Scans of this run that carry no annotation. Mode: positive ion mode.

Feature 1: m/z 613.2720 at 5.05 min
55.0535 / 5
81.0684 / 9
93.0681 / 7
95.0838 / 10
105.0680 / 9
107.0836 / 9
109.0991 / 6
119.0834 / 8
121.0989 / 6
126.0198 / 76
131.0836 / 7
133.0989 / 10
143.0827 / 5
145.0985 / 11
147.1145 / 7
157.0984 / 13
159.1140 / 15
169.0982 / 6
171.1139 / 9
183.1138 / 8
185.1292 / 10
199.1445 / 14
208.0601 / 15
209.1288 / 22
211.1446 / 7
213.1601 / 10
225.1600 / 5
227.1393 / 15
227.1748 / 10
241.1900 / 5
319.2363 / 21
337.2461 / 35
462.2588 / 100
480.2693 / 57
498.2791 / 48
516.2891 / 20

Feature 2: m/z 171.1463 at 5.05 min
55.0535 / 28
69.0688 / 5
72.0432 / 100
83.0840 / 32
89.0694 / 77
89.9383 / 10
93.0683 / 6
100.1103 / 4
107.0836 / 7
111.0783 / 12
125.0938 / 7
130.9641 / 4
148.9740 / 9
171.1462 / 88

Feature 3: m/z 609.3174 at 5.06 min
55.0535 / 12
83.0841 / 7
180.0980 / 4
239.1132 / 6
240.1211 / 8
241.1297 / 7
253.1287 / 5
269.1246 / 5
281.1226 / 10
285.1184 / 17
286.1227 / 5
287.1311 / 5
298.1372 / 5
299.1331 / 32
300.1403 / 7
313.1470 / 5
316.1462 / 7
341.1434 / 14
359.1529 / 35
406.2054 / 4
424.2152 / 5
425.2229 / 5
466.2245 / 11
478.7437 / 5
483.2237 / 5
484.2348 / 100
549.2971 / 5
591.3107 / 8
609.3156 / 30

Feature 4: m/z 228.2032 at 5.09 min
55.9336 / 34
60.9372 / 28
72.0795 / 80
96.8756 / 21
116.1056 / 21
116.9496 / 42
118.9653 / 80
119.9732 / 100
124.8686 / 24
128.9480 / 37
145.9518 / 23
163.9373 / 24
163.9615 / 55
183.1461 / 33

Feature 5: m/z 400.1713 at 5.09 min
55.0534 / 5
69.0686 / 9
79.0529 / 6
81.0684 / 14
91.0523 / 5
95.0836 / 10
105.0683 / 6
107.0833 / 6
108.0098 / 7
109.0630 / 10
111.1150 / 7
121.0622 / 8
123.1144 / 6
126.0197 / 100
137.0573 / 55
139.1091 / 10
157.0992 / 6
159.1131 / 6
163.0729 / 20
177.0877 / 61
189.0883 / 7
191.1037 / 5
201.0880 / 5
211.1440 / 5
247.1644 / 5
257.1479 / 9
264.1217 / 6
271.1645 / 5
275.1597 / 23
283.2001 / 7
289.1748 / 10
329.2053 / 11
347.2155 / 11
347.7525 / 5
388.3259 / 5
400.1735 / 5

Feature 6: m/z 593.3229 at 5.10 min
55.0535 / 5
136.0734 / 9
164.0678 / 10
180.0989 / 5
211.1192 / 11
212.1274 / 6
225.1348 / 10
270.1308 / 4
271.1400 / 9
283.1401 / 4
285.1550 / 34
343.1589 / 49
344.1666 / 100
468.2411 / 10
469.2479 / 7
593.3218 / 74

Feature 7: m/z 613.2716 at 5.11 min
67.0531 / 5
81.0684 / 9
93.0683 / 7
95.0839 / 8
105.0681 / 9
107.0836 / 8
109.0994 / 4
119.0834 / 9
121.0993 / 5
126.0198 / 62
131.0835 / 6
133.0986 / 7
143.0829 / 6
145.0987 / 9
147.1142 / 6
157.0984 / 11
159.1140 / 10
161.1296 / 4
171.1138 / 7
183.1134 / 5
185.1290 / 8
199.1445 / 11
208.0603 / 12
209.1288 / 21
211.1444 / 7
213.1601 / 9
225.1599 / 5
227.1389 / 16
227.1736 / 7
241.1905 / 6
319.2359 / 17
337.2463 / 32
462.2587 / 100
480.2690 / 56
498.2791 / 42
516.2895 / 16

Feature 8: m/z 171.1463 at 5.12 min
55.0536 / 22
69.0687 / 5
72.0431 / 100
83.0841 / 38
89.0693 / 89
93.0681 / 6
107.0835 / 6
111.0785 / 16
125.0938 / 7
130.9641 / 5
148.9743 / 12
171.1460 / 100

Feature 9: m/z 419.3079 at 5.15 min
57.0691 / 47
69.0685 / 6
70.0727 / 4
71.0843 / 97
85.0997 / 59
127.1457 / 11
149.0208 / 100
167.0315 / 7
221.1009 / 6
295.1338 / 15

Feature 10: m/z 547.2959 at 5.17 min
53.8931 / 4
81.0684 / 10
91.0527 / 5
93.0683 / 7
95.0838 / 12
105.0682 / 7
107.0834 / 9
109.0992 / 5
119.0839 / 7
121.0994 / 5
126.0196 / 47
133.0983 / 5
147.1135 / 7
157.0979 / 4
159.0954 / 5
199.1443 / 6
249.0821 / 5
387.2460 / 39
396.8151 / 4
512.1868 / 7
512.2589 / 100

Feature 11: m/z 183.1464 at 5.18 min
56.9415 / 7
57.0691 / 16
72.0795 / 100
97.9671 / 6
100.0740 / 4
113.9617 / 27
123.0783 / 7
131.9721 / 5
141.9561 / 4
156.1358 / 8

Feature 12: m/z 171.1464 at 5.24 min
55.0535 / 25
72.0431 / 95
83.0841 / 25
89.0693 / 87
89.9383 / 5
93.0684 / 7
100.1104 / 6
109.0993 / 4
111.0785 / 9
125.0937 / 7
130.9647 / 8
148.9742 / 9
151.1423 / 4
171.1461 / 100

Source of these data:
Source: Mus musculus
Instrument: Q Exactive
Dataset: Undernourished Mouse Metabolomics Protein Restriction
